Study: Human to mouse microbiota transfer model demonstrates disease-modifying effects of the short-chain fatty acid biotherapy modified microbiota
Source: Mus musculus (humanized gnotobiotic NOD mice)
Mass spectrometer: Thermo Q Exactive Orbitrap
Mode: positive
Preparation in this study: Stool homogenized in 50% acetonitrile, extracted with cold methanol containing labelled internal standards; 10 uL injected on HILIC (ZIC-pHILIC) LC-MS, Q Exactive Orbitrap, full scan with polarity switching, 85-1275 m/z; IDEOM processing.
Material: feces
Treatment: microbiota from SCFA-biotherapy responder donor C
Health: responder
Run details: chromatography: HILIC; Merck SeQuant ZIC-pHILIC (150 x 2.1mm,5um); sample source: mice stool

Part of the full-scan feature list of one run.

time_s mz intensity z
242 303.2316 2.1e6 -
242 542.3251 1.9e6 -
242 462.2611 1.7e6 -
242 504.3710 1.2e6 -
242 477.3578 9.2e5 -
243 480.3091 4.4e6 -
243 344.2587 2.6e6 1
243 163.1333 2.4e6 -
243 234.1490 2.0e6 -
243 343.2844 1.4e6 -
243 149.1329 1.2e6 -
243 819.3615 1.2e6 -
243 331.2666 1.1e6 -
244 229.1440 5.2e6 -
244 585.2927 4.5e6 1
244 466.3289 2.6e6 1
244 341.2687 2.2e6 -
244 264.1812 1.6e6 -
244 109.1015 1.5e6 -
244 383.3316 1.4e6 -
244 429.3060 1.2e6 -
244 363.1947 1.2e6 -
244 433.3319 1.2e6 -
244 841.4814 1.2e6 -
244 508.3381 1.1e6 -
244 476.4107 1.0e6 -
244 282.2524 9.8e5 -
244 211.1334 9.7e5 -
244 471.3126 9.2e5 -
245 339.2533 2.5e6 -
245 323.2585 2.2e6 -
245 355.2483 1.4e6 -
245 309.2794 1.3e6 -
245 696.4342 9.7e5 -
245 121.1014 9.7e5 -
246 348.2749 5.1e6 -
246 452.2774 2.5e6 -
246 316.1552 1.2e6 -
246 443.3178 1.1e6 -
246 467.3930 1.0e6 -
246 93.0769 9.2e5 -
246 313.2009 9.1e5 -
247 510.3544 3.3e6 -
247 478.2559 2.0e6 -
247 289.2134 1.3e6 -
247 334.2675 1.3e6 -
247 608.3866 1.0e6 -
247 95.0857 1.0e6 -
247 313.1769 9.7e5 -
248 422.3141 3.0e6 -
248 476.3080 1.8e6 -
248 590.3068 1.5e6 -
248 481.3136 1.5e6 -
248 416.2164 1.4e6 -
248 379.2475 1.3e6 -
248 155.1071 1.3e6 -
248 502.2923 1.1e6 -
248 399.3276 1.1e6 -
248 375.2528 1.0e6 -
248 317.2112 1.0e6 -
248 358.2703 1.0e6 -
248 430.2788 9.9e5 -
248 305.2494 2.2e6 -
248 452.3742 1.5e6 -
248 350.2909 1.1e6 -
249 481.3492 3.2e6 -
249 564.3606 1.2e6 -
249 849.4750 9.1e5 -
249 414.2600 9.1e5 -
250 573.2984 1.5e6 -
250 331.2482 1.2e6 -
250 175.1487 9.4e5 -
251 519.3264 1.2e6 -
251 209.1543 1.1e6 -
251 390.3214 1.1e6 -
251 361.2383 9.3e5 -
252 442.2057 3.0e6 -
252 680.5190 2.2e6 -
252 213.1491 1.7e6 -
252 456.2986 1.4e6 -
252 476.3775 1.1e6 -
252 558.4013 9.5e5 -
252 364.3429 9.4e5 -
252 231.1384 9.3e5 -
253 422.3091 3.1e6 -
253 325.2741 1.9e6 -
253 210.1130 1.6e6 -
253 499.2886 1.2e6 -
253 249.1853 9.1e5 -
254 427.2661 2.2e6 -
254 535.3236 1.4e6 -
254 478.3268 1.2e6 -
254 460.3860 1.2e6 -
255 567.3185 1.7e6 -
255 353.2329 1.5e6 -
255 340.2586 1.3e6 -
255 517.3019 1.2e6 -
255 474.3634 1.1e6 -
256 360.1474 4.0e6 -
256 346.2586 2.8e6 1
